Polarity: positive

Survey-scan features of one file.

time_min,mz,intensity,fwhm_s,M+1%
2.73,228.058,8.9e1,3,-
2.73,182.050,5.7e1,4,-
2.74,282.984,8.5e1,4,-
2.74,415.119,8.2e1,4,-
2.75,253.069,8.5e1,3,-
2.75,637.189,7.2e1,3,-
2.77,128.956,7.2e1,16,-
2.78,141.964,1.1e2,16,-
2.82,170.105,1.9e2,3,-
2.82,1013.112,1.8e2,2,74
2.82,983.147,1.2e2,2,-
2.82,796.104,8.7e1,2,-
2.82,438.106,7.2e1,3,-
2.82,518.054,7.2e1,2,-
2.82,171.112,7.1e1,2,-
2.82,424.111,6.9e1,4,-
2.82,504.065,6.2e1,4,-
2.82,422.138,6.0e1,4,-
2.82,174.977,5.6e1,4,-
2.82,684.122,5.4e1,2,-
2.82,220.088,6.9e1,3,-
2.82,292.018,5.2e1,3,-
2.82,533.028,4.8e1,3,-
2.85,355.121,7.4e1,2,-
2.88,128.955,5.0e1,6,-
2.91,361.032,1.9e2,3,-
2.91,308.119,1.6e2,2,-
2.91,441.998,1.3e2,3,-
2.94,353.144,4.6e1,3,-
2.94,111.024,4.1e1,17,-
2.97,286.004,7.0e1,3,-
2.97,435.024,6.7e1,2,-
2.98,285.000,9.4e1,2,-
2.99,158.967,1.9e2,46,-
2.99,113.968,1.4e2,29,-
3.02,239.154,7.2e1,2,-
3.02,130.012,5.1e1,8,-
3.04,594.200,5.9e1,4,28
3.06,132.053,1.6e2,3,-
3.06,536.132,1.5e2,3,-
3.06,479.979,5.3e1,3,-
3.06,460.010,5.0e1,3,-
3.06,182.055,4.8e1,2,-
3.07,114.043,7.5e1,3,-
3.07,196.053,5.4e1,4,-
3.07,397.020,5.4e1,2,-
3.07,313.930,4.6e1,4,-
3.08,160.083,5.8e1,5,-
3.10,268.113,6.1e1,2,-
3.10,130.972,9.4e1,46,-
3.14,363.111,5.5e1,3,-
3.14,332.033,4.9e1,3,-
3.15,334.039,1.6e2,3,-
3.15,117.095,7.3e1,3,-
3.15,379.072,7.0e1,2,20
3.15,250.153,1.3e2,2,-
3.20,594.204,1.9e2,12,31
3.20,158.008,9.7e1,29,-
3.20,111.023,4.3e1,14,-
3.20,130.012,4.3e1,5,-
3.23,128.957,6.9e1,14,-
3.26,269.109,6.1e1,2,-
3.26,131.054,4.5e1,3,-
3.26,195.074,4.2e1,3,-
3.27,252.093,1.5e2,3,-
3.29,186.963,7.4e1,29,-
3.29,307.173,6.0e1,4,-
3.29,732.269,5.7e1,2,-
3.29,130.014,4.4e1,14,-
3.29,102.017,4.2e1,20,-
3.31,468.082,7.7e1,6,-
3.31,532.071,7.6e1,5,26
3.31,573.158,6.8e1,3,-
3.31,306.033,6.7e1,4,-
3.31,438.123,6.5e1,6,-
3.31,436.154,5.6e1,6,-
3.32,925.257,1.6e2,3,43
3.32,1011.180,1.6e2,3,-
3.32,1043.142,1.6e2,3,-
3.32,991.247,1.5e2,3,-
3.32,827.310,9.1e1,3,20
3.32,1045.148,6.9e1,3,-
3.32,1536.262,6.8e1,2,-
3.32,576.214,5.9e1,4,-
3.32,748.140,4.8e1,3,-
3.32,945.185,4.8e1,3,-
3.33,185.127,2.0e2,3,-
3.33,623.181,1.8e2,3,-
3.33,252.572,1.4e2,2,-
3.33,1355.334,1.2e2,4,-
3.33,695.238,1.2e2,2,-
3.33,204.132,1.2e2,4,-
3.33,817.168,1.2e2,3,-
3.33,753.081,9.9e1,3,49
3.33,798.125,9.0e1,3,-
3.33,452.129,8.0e1,5,-
3.33,518.074,5.9e1,7,-
3.33,615.279,5.7e1,3,-
3.33,998.082,4.6e1,5,68
3.33,1452.317,4.6e1,3,-
3.33,516.096,4.3e1,4,-
3.33,749.159,4.3e1,5,-
3.33,867.217,4.2e1,3,-
3.34,138.133,1.3e2,3,-
3.34,498.170,1.2e2,2,-
3.34,996.097,7.1e1,3,-
3.34,136.116,6.3e1,3,-
3.35,179.115,7.3e1,2,-
3.35,518.081,7.0e1,4,-
3.36,502.993,9.8e1,5,22
3.37,279.139,7.3e1,3,-
3.37,422.028,6.9e1,5,41
3.40,354.010,2.0e2,4,-
3.41,139.043,1.7e2,3,-
3.41,355.014,1.3e2,3,-
3.41,121.032,4.8e1,4,-
3.42,404.159,9.2e1,3,-
3.42,225.082,1.6e2,3,-
3.42,125.027,5.0e1,2,-
3.45,235.084,5.0e1,3,-
3.46,903.269,1.6e2,3,37
3.46,120.049,1.0e2,2,-
3.53,369.120,1.6e2,5,-
3.53,102.017,4.5e1,12,-
3.53,369.126,1.3e2,5,-
3.53,193.055,4.2e1,3,-
3.55,757.225,8.3e1,3,-
3.58,154.990,4.2e1,5,-
3.59,128.956,7.6e1,27,-
3.59,353.140,5.6e1,3,-
3.60,186.963,7.4e1,27,-
3.66,141.964,9.6e1,73,-
3.66,219.108,7.1e1,2,-
3.68,125.028,7.2e1,3,-
3.70,353.138,1.4e2,4,34
3.72,409.034,1.8e2,3,35
3.72,176.062,7.0e1,3,-
3.72,380.082,6.7e1,3,-
3.72,477.992,5.1e1,4,-
3.72,835.148,4.7e1,4,-
3.73,422.139,8.8e1,2,-
3.73,649.087,7.4e1,3,-
3.73,344.122,6.3e1,2,-
3.74,364.126,1.9e2,2,-
3.74,182.068,1.6e2,3,14
3.74,419.109,7.1e1,3,-
3.74,210.068,6.6e1,3,-
3.74,648.087,5.2e1,4,-
3.74,372.121,4.7e1,5,-
3.76,130.012,4.9e1,5,-
3.77,316.215,4.9e1,2,-
3.81,411.092,1.8e2,4,-
3.81,993.256,1.7e2,2,67
3.81,792.242,1.5e2,3,-
3.81,236.139,1.5e2,3,-
3.81,1059.248,1.4e2,2,-
3.81,609.149,1.4e2,3,-
3.81,487.058,1.3e2,4,-
3.81,414.090,1.2e2,2,51
3.81,531.170,1.2e2,3,-
3.81,418.173,1.1e2,2,-
3.81,1212.280,9.3e1,2,-
3.81,233.095,6.3e1,2,-
3.81,174.976,6.0e1,4,-
3.81,373.127,5.7e1,5,-
3.82,409.113,1.4e2,4,-
3.82,378.032,1.0e2,3,-
3.82,145.055,6.7e1,3,-
3.82,603.101,5.3e1,3,-
3.82,388.256,4.9e1,3,-
3.82,663.126,4.2e1,3,-
3.84,401.123,1.9e2,6,24
3.84,479.078,1.6e2,3,-
3.84,918.116,9.3e1,3,-
3.84,923.113,7.9e1,3,-
3.84,383.124,7.7e1,3,-
3.84,889.160,6.6e1,3,-
3.84,331.124,5.7e1,4,-
3.85,398.120,1.4e2,2,-
3.85,879.192,1.3e2,2,-
3.85,1010.062,1.2e2,3,-
3.85,382.105,1.0e2,3,-
3.85,931.116,8.2e1,2,-
3.85,783.230,7.7e1,3,-
3.85,385.119,6.2e1,7,-
3.86,452.035,1.3e2,3,-
3.86,239.075,9.4e1,3,-
3.86,423.089,8.5e1,3,-
3.86,1011.051,7.2e1,3,-
3.86,269.068,7.0e1,3,-
3.86,308.115,8.3e1,2,-
3.88,266.131,4.9e1,2,-
3.91,355.183,1.4e2,4,-
3.91,409.105,5.2e1,3,-
3.94,343.122,5.4e1,3,-
3.95,796.214,5.3e1,3,-
3.96,411.092,1.5e2,3,-
3.96,418.174,1.4e2,4,20
3.96,635.158,1.1e2,3,-
3.96,741.230,8.7e1,4,40
3.96,790.271,7.0e1,2,-
3.96,175.048,4.5e1,3,-
3.96,1196.244,4.3e1,3,-
3.97,409.116,1.5e2,3,-
3.97,208.076,1.5e2,4,-
3.97,795.226,1.4e2,3,-
3.97,386.125,1.4e2,4,28
3.97,810.128,9.0e1,3,-
3.97,433.120,8.6e1,2,-
3.97,525.207,8.1e1,3,-
3.97,595.170,5.6e1,3,-
3.97,666.126,5.1e1,3,-
3.97,432.186,4.8e1,2,-
3.97,341.144,1.2e2,2,-
3.97,224.073,1.2e2,4,-
3.97,338.014,8.4e1,4,-
3.97,378.029,4.2e1,4,-
3.98,700.280,9.3e1,3,30
3.98,369.123,5.1e1,4,-
4.00,191.040,1.2e2,4,-
4.00,387.202,1.2e2,3,-
4.00,424.011,9.3e1,2,-
4.00,209.053,6.6e1,3,-
4.00,189.132,4.5e1,4,-
4.01,191.149,1.4e2,3,-
4.01,443.138,1.1e2,3,-
4.01,371.212,9.7e1,2,-
4.01,227.170,9.0e1,4,-
4.01,440.121,8.4e1,2,-
4.01,815.330,4.4e1,5,35
4.03,977.380,9.5e1,3,50
4.03,432.281,6.0e1,2,-
4.05,379.102,9.6e1,3,-
4.05,291.179,5.8e1,3,-
4.14,191.041,4.9e1,2,-
4.16,158.008,1.2e2,61,-
4.17,193.056,6.9e1,2,-
4.17,325.057,4.2e1,5,-
4.18,353.175,1.4e2,2,-
4.19,335.166,9.1e1,3,-
4.19,414.168,8.5e1,2,-
4.19,162.101,1.2e2,3,-
4.19,377.063,4.9e1,3,-
4.20,484.184,1.5e2,3,-
4.24,648.078,4.9e1,3,-
4.24,434.115,4.2e1,3,-
4.25,433.117,1.4e2,4,-
4.26,127.044,1.3e2,3,-
4.26,699.173,1.2e2,2,-
4.26,417.074,1.1e2,5,-
4.26,669.225,6.0e1,3,-
4.27,231.056,1.4e2,3,-
4.32,186.962,7.8e1,29,-
4.33,353.175,4.5e1,4,-
4.34,237.201,9.8e1,4,-
4.34,170.125,4.2e1,3,-
4.35,741.225,5.5e1,5,-
4.36,575.175,1.2e2,3,-
4.37,477.193,4.7e1,3,28
4.38,520.338,4.9e1,2,-
4.41,443.303,1.4e2,3,-
4.41,512.210,6.0e1,3,-
4.44,130.068,1.2e2,3,-
4.44,238.082,6.5e1,4,-
4.44,452.042,6.4e1,3,-
4.44,398.118,5.9e1,3,-
4.44,224.082,5.0e1,5,-
4.44,848.205,5.0e1,2,-
4.44,386.136,5.0e1,4,-
4.44,503.014,4.7e1,3,-
4.45,504.017,1.5e2,3,-
4.45,110.100,1.4e2,3,-
4.45,394.099,8.8e1,2,-
4.45,190.080,6.9e1,3,-
4.45,224.085,5.3e1,4,-
4.45,371.139,5.0e1,3,-
4.45,505.014,4.3e1,4,-
4.50,291.108,5.3e1,5,-
4.50,130.011,4.9e1,6,-
4.51,154.995,4.1e1,5,-
4.54,102.019,4.8e1,3,-
4.55,207.143,1.2e2,3,-
4.55,141.964,1.0e2,25,-
4.55,225.156,7.7e1,3,-
4.55,440.113,7.6e1,5,-
4.55,570.190,4.9e1,3,-
4.58,674.112,5.5e1,5,-
4.60,528.067,8.5e1,4,-
4.62,961.393,9.2e1,3,-
4.63,341.144,6.6e1,3,-
4.64,311.134,7.6e1,2,-
4.67,130.972,1.1e2,61,-
4.68,576.132,4.2e1,3,-
4.69,783.306,1.1e2,3,39
4.71,374.150,7.6e1,3,-
4.74,128.957,8.6e1,60,-
4.78,355.123,7.1e1,5,-
4.79,441.139,7.8e1,4,-
4.79,436.187,4.8e1,3,-
4.83,102.017,5.9e1,53,-
4.85,967.332,7.0e1,3,-
4.85,412.013,6.6e1,3,-
4.86,392.049,1.9e2,5,-
4.86,1414.228,1.6e2,4,-
4.86,1038.271,1.1e2,3,-
4.86,619.074,7.7e1,4,-
4.86,438.033,4.9e1,8,-
4.87,207.295,2.0e2,2,-
4.87,700.152,1.8e2,3,-
4.87,512.208,1.7e2,4,-
4.87,379.048,1.6e2,4,-
4.87,545.130,1.3e2,3,32
4.87,426.165,1.2e2,4,-
4.87,1143.207,1.2e2,3,60
4.87,339.074,1.2e2,4,-
4.87,1413.236,9.8e1,3,-
4.87,391.071,9.8e1,3,-
4.87,733.088,8.3e1,8,-
4.87,739.079,7.5e1,3,-
4.87,885.198,6.0e1,3,-
4.87,335.065,5.9e1,3,-
4.87,776.094,5.4e1,2,-
4.87,499.084,5.1e1,3,-
4.87,1072.160,5.0e1,3,-
4.87,367.021,4.5e1,4,-
4.87,707.127,4.4e1,4,-
4.87,870.670,4.3e1,3,-
4.88,987.196,1.9e2,3,47
4.88,633.110,1.8e2,2,-
4.88,363.075,1.6e2,4,-
4.88,383.117,1.5e2,2,-
4.88,1059.143,1.4e2,4,-
4.88,1019.224,1.3e2,3,-
4.88,331.125,9.6e1,2,-
4.88,531.120,9.3e1,3,-
4.88,663.119,9.2e1,3,55
4.88,665.132,8.9e1,3,-
4.88,1060.161,8.6e1,3,69
4.88,696.163,8.1e1,2,41
4.88,695.146,7.7e1,3,-
4.88,1399.218,7.5e1,3,-
4.88,547.147,7.1e1,5,-
4.88,369.103,6.7e1,4,-
4.88,803.141,6.6e1,4,-
4.88,700.642,5.6e1,3,101
4.88,357.078,5.6e1,3,-
4.88,356.081,4.9e1,3,-
4.88,589.116,4.9e1,6,-
4.88,559.100,4.6e1,3,-
4.88,1074.647,4.3e1,3,-
4.88,499.074,4.2e1,5,-
4.89,513.096,1.4e2,4,-
4.89,373.081,7.5e1,4,-
4.90,350.015,1.4e2,5,-
4.90,413.016,7.5e1,4,-
4.90,229.984,6.9e1,6,-
4.90,825.313,8.0e1,4,30
4.91,251.196,4.8e1,5,-
4.93,154.990,5.5e1,3,-
4.94,365.172,1.1e2,4,-
4.95,359.126,1.3e2,4,-
4.95,254.088,5.2e1,3,-
4.96,698.195,1.8e2,3,35
4.96,1045.197,1.6e2,3,-
4.96,365.051,1.5e2,10,28
4.96,703.143,1.4e2,2,-
4.96,339.079,1.3e2,9,-
4.96,719.103,1.3e2,3,51
4.96,739.083,8.2e1,3,-
4.96,209.079,7.7e1,5,-
4.96,207.424,7.6e1,2,-
4.96,732.092,5.3e1,4,-
4.96,251.192,4.4e1,4,-
4.96,207.486,4.3e1,2,-
4.96,1128.065,4.3e1,2,-
4.96,372.133,9.5e1,4,-
4.96,327.079,5.5e1,4,-
5.01,209.159,4.3e1,3,-
5.03,141.963,7.3e1,5,-
5.03,501.193,5.4e1,5,-
5.04,341.144,8.2e1,3,27
5.04,154.995,4.6e1,9,-
5.05,538.225,5.9e1,4,-
5.05,191.040,5.6e1,4,-
5.07,182.196,1.2e2,4,-
5.09,102.021,5.2e1,5,-
5.11,335.066,4.9e1,3,-
5.12,191.149,1.4e2,4,14
5.12,133.107,8.8e1,4,-
5.13,182.088,5.1e1,4,-
5.18,927.205,1.6e2,3,39
5.18,496.106,1.5e2,4,32
5.18,464.113,1.4e2,3,27
5.18,238.100,1.3e2,5,-
5.18,400.150,1.2e2,6,-
5.18,981.124,8.8e1,3,-
5.18,864.273,7.7e1,3,-
5.18,578.177,7.5e1,3,-
5.18,488.072,7.5e1,5,-
5.18,107.090,6.7e1,4,-
